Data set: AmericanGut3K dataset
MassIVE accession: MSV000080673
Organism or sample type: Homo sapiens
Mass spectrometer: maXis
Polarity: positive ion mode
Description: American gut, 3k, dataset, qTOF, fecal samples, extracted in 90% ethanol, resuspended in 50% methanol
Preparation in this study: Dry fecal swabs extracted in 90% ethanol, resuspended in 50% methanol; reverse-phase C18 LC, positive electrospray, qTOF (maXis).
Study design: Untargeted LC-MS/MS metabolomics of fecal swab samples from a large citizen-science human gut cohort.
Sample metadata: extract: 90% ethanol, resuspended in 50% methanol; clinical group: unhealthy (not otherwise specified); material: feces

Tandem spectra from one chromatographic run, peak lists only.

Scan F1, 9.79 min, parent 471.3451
155.015:50 218.936:48 251.045:61 259.157:56 283.189:52 304.848:61 312.264:59 391.045:61 423.350:74 443.740:56 468.254:80 468.296:50 469.342:78 469.391:100

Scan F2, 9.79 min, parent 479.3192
80.945:5 98.983:32 116.995:5 124.936:13 171.010:6 254.141:6 311.107:5 311.136:13 377.772:6 429.420:6 435.366:24 449.170:8 454.532:5 479.326:100

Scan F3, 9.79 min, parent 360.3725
91.054:41 143.066:8 241.272:7 261.114:5 268.299:100 305.069:7 307.937:5 358.268:17

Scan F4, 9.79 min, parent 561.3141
95.086:5 282.278:9 310.309:11 367.339:4 464.331:7 515.323:7 519.307:5 547.347:5 559.260:5 559.288:5 559.376:42 559.420:26 559.522:13 561.319:100

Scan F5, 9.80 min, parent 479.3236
98.960:4 98.985:22 116.995:4 142.946:4 170.053:4 221.227:4 250.162:5 267.173:11 286.206:4 311.130:9 417.305:4 476.406:5 477.388:4 479.322:100

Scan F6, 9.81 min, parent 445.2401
162.112:5 223.992:7 311.297:13 312.297:12 324.333:6 341.193:11 391.688:9 399.235:7 418.996:5 435.333:5 438.365:5 443.298:25 443.335:59 445.240:100

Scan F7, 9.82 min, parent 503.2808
136.115:5 206.873:8 315.267:5 325.200:5 342.204:5 342.269:4 457.270:8 472.251:5 476.191:5 500.362:6 500.525:4 501.342:25 501.378:59 503.285:100

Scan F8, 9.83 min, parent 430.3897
126.047:7 153.125:6 165.087:14 294.225:6 309.277:19 311.263:6 311.296:81 312.293:8 357.195:6 369.331:7 427.305:12 428.300:17 428.353:18 430.391:100

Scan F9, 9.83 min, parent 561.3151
293.698:6 294.288:5 341.142:5 512.177:5 513.387:7 514.367:5 516.319:5 517.305:5 559.129:5 559.272:11 559.315:8 559.382:100 559.417:45 559.515:22

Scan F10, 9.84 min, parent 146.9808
118.966:5 121.966:4 122.961:9 123.964:100 133.957:23 146.979:35

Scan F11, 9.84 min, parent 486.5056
198.219:8 212.239:14 213.242:10 222.972:9 226.247:11 232.113:8 248.992:10 281.293:8 384.365:8 394.440:26 429.278:7 467.384:9 468.396:7 486.503:100

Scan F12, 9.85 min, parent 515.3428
89.056:15 115.109:16 144.096:15 183.136:14 190.893:14 212.239:14 215.130:15 240.267:100 257.266:25 422.479:49 423.467:21 457.240:14 512.500:29 513.391:30

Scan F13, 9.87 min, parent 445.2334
98.016:7 99.078:6 107.966:6 109.099:9 121.060:5 175.130:5 221.058:5 281.066:5 310.291:5 311.301:6 399.229:12 400.241:5 443.332:30 445.239:100

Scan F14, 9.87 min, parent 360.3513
90.976:13 91.054:57 119.083:12 174.898:13 196.990:14 225.121:15 236.097:13 242.290:19 268.300:100 269.301:10 317.025:17 340.739:12 358.274:22 358.357:13

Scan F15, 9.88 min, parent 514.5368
82.944:8 137.057:7 169.195:6 177.110:12 215.131:7 240.274:6 252.172:8 268.300:6 400.161:6 422.471:20 423.450:6 512.013:8 512.512:11 514.537:100

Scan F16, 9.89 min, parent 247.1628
124.087:100 125.090:27 148.088:9 162.908:3 165.116:21 189.108:5

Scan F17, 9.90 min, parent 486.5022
80.949:7 82.946:7 87.045:7 91.053:7 240.273:13 303.105:7 341.116:7 394.445:20 395.441:7 418.984:9 427.215:7 465.192:7 483.366:8 486.500:100

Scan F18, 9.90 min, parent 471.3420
89.059:63 108.886:61 119.076:57 157.029:48 196.036:78 257.976:67 288.150:59 313.182:61 335.130:50 366.942:52 468.369:63 468.500:67 468.548:57 469.381:100

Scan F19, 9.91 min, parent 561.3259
124.085:7 244.290:5 282.281:10 283.268:8 469.310:9 479.315:8 509.323:8 513.397:6 515.315:14 559.290:9 559.380:85 559.412:73 559.515:20 561.323:100

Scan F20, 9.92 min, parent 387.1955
114.087:5 133.082:5 283.152:6 284.151:3 324.319:4 340.045:4 341.197:17 342.210:7 355.201:4 356.201:5 385.186:5 385.257:27 387.199:100

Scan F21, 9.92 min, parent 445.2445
183.061:11 192.981:10 203.019:8 216.919:12 227.122:11 311.293:18 353.244:12 366.210:12 399.244:11 400.241:19 442.463:16 443.258:13 443.288:32 443.341:100

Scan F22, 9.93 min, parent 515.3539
124.935:5 213.238:6 224.229:5 240.269:19 256.262:13 283.266:4 422.477:18 423.470:10 458.335:4 459.300:7 494.988:6 512.523:8 513.417:11 515.357:100

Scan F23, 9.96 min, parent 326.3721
158.969:38 183.010:25 186.223:100 195.039:12 217.068:22 238.876:20 260.132:12 261.878:24 261.900:18 279.118:15 280.854:17 283.038:19 293.710:19

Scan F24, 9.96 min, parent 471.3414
114.089:44 170.987:62 172.015:62 202.045:47 283.093:56 312.297:42 400.926:62 409.237:47 426.327:44 427.265:44 445.349:62 468.408:67 469.237:71 469.349:100

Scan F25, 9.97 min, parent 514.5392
133.085:11 175.009:8 226.254:8 240.269:22 256.255:8 283.258:10 422.475:40 445.272:11 457.340:10 469.306:11 495.387:9 507.426:7 512.352:8 514.534:100

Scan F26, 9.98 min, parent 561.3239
89.050:7 197.155:7 244.167:11 310.311:16 457.279:7 491.310:8 515.308:7 558.447:8 559.019:9 559.377:100 559.419:60 559.513:32 559.732:7 561.325:100

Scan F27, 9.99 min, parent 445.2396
91.056:5 221.057:6 225.031:4 274.996:4 311.291:19 312.302:4 327.171:3 359.030:6 360.264:4 399.050:4 442.362:5 442.453:8 443.330:55 445.238:100

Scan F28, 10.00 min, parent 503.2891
161.066:9 165.924:10 189.042:7 275.121:11 283.266:17 311.304:10 366.019:8 399.237:10 437.235:10 457.277:21 458.280:16 501.242:8 501.309:8 501.379:100

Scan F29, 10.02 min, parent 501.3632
88.047:11 101.056:15 145.086:10 233.069:11 252.045:13 282.283:13 284.253:13 322.133:10 457.281:30 458.275:16 498.321:13 498.433:16 499.346:23 501.367:100

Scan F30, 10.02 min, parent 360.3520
91.053:24 92.054:12 151.076:18 164.153:16 196.077:12 231.080:13 268.301:100 269.142:10 269.306:12 340.140:11 341.727:11 357.107:12 358.262:16

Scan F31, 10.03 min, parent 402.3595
85.096:6 129.053:6 187.018:5 236.902:7 283.263:100 284.260:9 311.300:34 367.004:10 387.016:6 399.720:8 400.230:8 400.299:16 400.380:20 402.360:88

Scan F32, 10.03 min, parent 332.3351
91.053:10 92.058:4 115.966:6 119.084:6 139.977:6 207.126:10 239.061:4 240.271:13 241.269:4 261.098:5 330.156:13 330.336:9 332.332:100

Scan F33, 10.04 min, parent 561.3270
80.949:6 204.985:6 226.119:6 282.281:11 283.252:6 310.319:7 457.282:7 479.321:8 516.328:7 558.440:12 559.307:6 559.388:88 559.523:16 561.327:100

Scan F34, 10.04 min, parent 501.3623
107.084:57 158.960:61 218.892:59 271.102:57 284.241:70 311.288:61 313.310:91 315.195:74 365.165:63 371.214:65 430.917:72 457.279:80 457.334:100 458.298:72

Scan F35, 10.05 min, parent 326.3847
82.073:13 85.101:19 90.975:14 156.986:11 158.975:25 172.978:13 181.157:13 186.222:100 205.102:18 220.088:18 279.908:10 312.247:16 319.220:10 324.776:11

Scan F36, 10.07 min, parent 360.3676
90.978:20 91.056:30 119.087:12 121.093:11 133.972:10 174.985:12 223.165:9 236.085:8 240.277:11 241.179:8 268.300:100 269.292:10 269.319:15 306.899:8

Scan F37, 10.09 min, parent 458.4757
97.065:7 134.971:7 173.128:7 204.997:7 212.211:12 212.236:18 289.153:7 366.411:37 368.402:8 386.170:7 386.795:7 402.347:9 411.277:16 458.470:100

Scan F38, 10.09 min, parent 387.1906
105.072:22 128.107:17 132.101:19 219.125:17 269.230:39 284.156:19 292.870:17 322.980:19 325.241:32 341.194:35 352.785:24 385.184:29 385.255:99 385.294:100

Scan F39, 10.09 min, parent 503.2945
95.086:6 128.955:6 181.039:6 277.105:6 283.263:12 307.206:8 341.193:6 385.188:6 437.157:6 499.046:7 500.433:9 501.161:6 501.336:26 501.377:100

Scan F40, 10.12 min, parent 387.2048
83.087:13 107.967:18 137.125:18 179.968:18 243.086:15 287.144:16 299.289:16 304.977:20 341.211:33 341.245:18 371.222:13 385.209:34 385.251:100 385.294:47

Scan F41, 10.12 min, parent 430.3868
134.089:11 219.148:12 276.898:9 309.276:39 311.296:94 312.298:41 314.927:11 336.317:11 389.168:10 403.994:12 412.299:9 428.229:14 428.361:13 430.383:100

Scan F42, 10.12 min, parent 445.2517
87.057:12 90.982:10 105.005:11 167.037:10 245.156:12 283.266:17 309.280:10 311.296:34 341.309:9 377.154:11 399.233:32 429.091:10 443.265:25 443.337:100

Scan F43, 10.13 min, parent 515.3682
143.004:30 240.270:60 269.300:32 311.296:29 321.026:30 341.779:30 422.468:100 423.476:93 469.326:36 479.319:45 512.511:50 512.705:32 513.321:49 513.392:64

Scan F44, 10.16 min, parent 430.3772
90.974:4 98.964:4 120.101:3 166.095:3 175.103:4 278.070:3 309.271:4 311.292:100 312.300:15 313.301:3 365.017:5 427.288:5 428.293:7 428.385:15

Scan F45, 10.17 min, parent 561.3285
216.205:7 310.311:9 330.853:7 432.842:8 509.327:7 515.324:24 516.321:7 555.632:7 558.407:10 558.438:11 559.379:86 559.424:47 559.517:20 561.324:100

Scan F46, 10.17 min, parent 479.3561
98.983:92 110.034:52 161.061:62 277.210:62 311.135:100 312.295:52 321.128:52 381.327:70 381.357:68 409.170:78 413.211:68 413.994:62 431.337:74 477.299:92

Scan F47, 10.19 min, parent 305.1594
158.966:5 188.886:7 212.877:5 303.108:7 303.173:7 305.158:100

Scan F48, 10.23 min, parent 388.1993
127.054:28 162.013:21 183.060:35 229.033:21 243.210:20 269.246:30 283.090:23 297.270:24 341.185:67 342.200:51 348.757:43 386.201:34 386.286:26 388.197:100

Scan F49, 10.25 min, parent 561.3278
89.056:5 90.979:5 107.965:6 123.027:6 282.276:5 311.289:5 469.309:5 491.208:5 515.313:11 544.432:5 558.443:8 559.383:100 559.517:18 561.322:90

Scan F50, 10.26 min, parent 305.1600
91.979:94 211.942:58 236.980:56 265.186:100 283.174:50 299.238:47

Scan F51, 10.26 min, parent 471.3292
91.981:9 96.922:8 219.123:8 336.989:11 347.135:10 352.249:9 386.471:10 401.260:8 404.240:8 412.201:9 468.261:25 468.545:11 469.315:13 471.334:100

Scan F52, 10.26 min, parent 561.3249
187.094:5 310.319:10 357.168:4 379.783:5 457.741:4 481.301:5 509.325:10 515.317:10 552.365:4 559.329:4 559.386:98 559.461:7 559.510:27 561.325:100

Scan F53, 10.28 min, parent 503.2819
89.059:4 120.100:5 155.103:5 172.117:5 177.111:4 413.313:5 422.977:4 437.193:5 457.271:13 485.342:4 500.355:7 501.341:10 501.380:46 503.279:100

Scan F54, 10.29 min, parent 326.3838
83.082:39 90.976:99 175.032:35 175.070:19 184.206:35 186.197:22 186.223:88 190.900:22 283.152:22 289.182:26 321.095:25 324.326:100

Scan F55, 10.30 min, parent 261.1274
124.089:91 229.151:100 242.984:50

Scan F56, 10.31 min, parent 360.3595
81.071:2 90.972:2 91.054:5 95.082:3 119.084:3 219.025:2 268.272:3 268.301:16 269.243:3 317.019:3 358.251:2 358.340:3 358.376:4 360.363:100

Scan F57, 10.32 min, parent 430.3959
102.090:4 111.121:5 186.921:4 243.070:4 309.276:9 311.294:100 312.299:12 318.256:5 334.985:4 352.693:6 428.200:5 428.241:6 428.311:30 428.358:10

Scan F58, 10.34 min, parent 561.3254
124.096:6 153.093:4 282.276:4 304.161:4 457.275:6 515.313:6 515.941:4 524.341:5 539.785:5 558.048:4 559.381:100 559.474:11 559.516:31 561.320:79

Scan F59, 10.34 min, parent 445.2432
242.995:6 246.228:5 309.278:4 311.297:10 312.297:13 352.698:5 353.183:5 399.241:14 411.129:7 439.254:5 443.262:5 443.337:36 443.457:7 445.239:100

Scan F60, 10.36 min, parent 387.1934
87.042:4 90.978:4 135.118:4 168.074:4 206.897:4 247.205:5 329.325:4 341.092:4 341.194:10 385.124:10 385.258:29 385.291:41 385.348:4 387.198:100

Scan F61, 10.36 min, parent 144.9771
117.056:2 121.966:100 123.965:2 131.959:12 144.981:28

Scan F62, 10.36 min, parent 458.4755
97.065:7 201.083:8 212.235:23 213.236:8 234.004:8 283.270:8 290.826:7 305.969:11 365.153:13 366.404:31 367.318:8 367.409:10 402.368:16 458.473:100

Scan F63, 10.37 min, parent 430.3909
165.094:6 226.943:6 244.854:6 283.274:5 309.282:7 311.294:100 312.293:32 371.128:5 373.293:7 427.319:8 428.270:11 428.329:16 428.372:23 430.392:67

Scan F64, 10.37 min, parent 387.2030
90.977:9 135.006:5 163.016:4 168.055:4 182.185:6 187.144:6 218.919:5 220.938:4 237.137:4 284.152:4 341.191:4 372.240:4 385.258:45 387.202:100

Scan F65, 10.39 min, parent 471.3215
82.947:48 90.977:42 163.145:44 203.105:61 213.220:37 221.142:48 337.215:45 339.010:42 382.029:48 468.219:37 468.469:60 469.311:84 469.358:87 469.376:100

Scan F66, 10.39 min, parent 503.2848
80.947:4 128.951:5 283.266:5 347.232:5 359.197:5 400.252:5 403.224:5 403.926:5 457.271:9 458.282:8 500.381:5 501.253:8 501.378:54 503.283:100

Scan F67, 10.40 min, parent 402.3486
115.958:7 252.013:6 283.265:100 284.216:5 284.268:23 311.295:26 312.319:7 352.679:6 355.207:6 365.780:9 382.192:6 400.264:10 400.319:7 400.377:20

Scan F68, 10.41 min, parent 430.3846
133.083:5 217.078:7 226.954:5 269.026:6 277.141:5 296.853:5 309.275:7 310.286:5 311.293:100 312.303:17 313.303:10 428.307:24 428.372:7 430.384:91

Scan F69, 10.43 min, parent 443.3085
90.975:26 167.100:25 187.971:25 305.900:25 323.296:40 341.108:29 384.051:28 399.255:100 400.234:25 401.224:33 433.664:28 441.198:25 441.375:42 441.449:31

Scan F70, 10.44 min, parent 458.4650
145.031:28 207.045:39 212.238:81 255.157:34 311.316:32 317.291:28 366.404:100 367.407:59 411.276:47 411.856:43 434.315:40 440.396:33 455.376:28 456.448:29

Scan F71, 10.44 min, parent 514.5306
91.055:7 106.960:5 164.914:6 240.268:13 241.272:12 301.095:7 410.120:5 422.472:22 423.471:10 449.230:5 512.369:10 512.437:5 512.503:7 514.533:100

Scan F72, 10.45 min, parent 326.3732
90.977:6 145.989:2 158.963:10 167.044:2 174.939:2 176.972:2 186.221:11 193.815:3 208.913:2 226.189:3 233.909:2 240.969:2 267.055:2 326.378:100

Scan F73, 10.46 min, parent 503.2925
117.088:6 130.086:6 191.022:6 231.136:6 235.188:5 336.986:5 434.702:5 439.152:5 443.363:5 457.221:5 457.275:9 501.145:5 501.378:25 503.285:100

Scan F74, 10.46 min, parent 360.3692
91.027:10 91.053:50 119.085:9 163.073:20 187.062:12 194.814:8 223.216:7 268.298:100 305.240:11 358.327:9 358.367:11

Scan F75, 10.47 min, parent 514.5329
89.059:24 90.976:11 101.854:14 134.016:13 204.063:14 240.244:11 240.270:28 241.272:25 422.468:34 423.485:16 430.258:11 481.802:15 512.338:13 514.528:100

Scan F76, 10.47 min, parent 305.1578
147.069:8 170.908:6 199.139:13 213.245:7 247.249:10 254.915:9 303.102:6 303.313:11 305.158:100

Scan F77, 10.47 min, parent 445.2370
206.903:6 249.036:5 310.282:4 311.286:5 312.289:5 337.089:5 341.197:4 342.195:5 380.976:5 399.242:8 400.235:6 443.269:13 443.335:25 445.239:100

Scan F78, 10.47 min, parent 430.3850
149.135:6 207.133:9 258.962:6 309.275:21 310.287:9 311.259:5 311.297:71 312.302:16 313.294:10 341.183:7 414.979:5 428.306:36 428.373:15 430.385:100

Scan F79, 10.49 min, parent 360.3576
82.943:3 90.976:3 91.052:6 119.071:4 149.009:3 158.964:2 176.937:4 206.984:3 219.184:3 226.951:2 268.300:35 269.300:2 358.343:2 360.361:100

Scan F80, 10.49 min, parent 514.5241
186.970:33 226.249:42 240.268:51 256.271:35 283.260:34 284.269:32 307.081:31 309.072:32 311.299:41 386.165:33 422.476:100 423.476:85 469.330:34 511.796:33

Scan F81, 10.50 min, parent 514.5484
137.060:22 139.059:19 147.037:21 157.088:24 167.108:19 240.268:74 241.275:21 243.078:19 261.990:20 305.982:20 311.301:20 422.475:100 456.317:21 512.393:34

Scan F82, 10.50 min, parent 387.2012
91.053:8 176.053:4 213.107:4 283.150:8 285.134:9 285.164:4 297.290:6 318.073:4 321.136:4 341.190:21 344.217:4 385.258:30 385.296:27 387.201:100
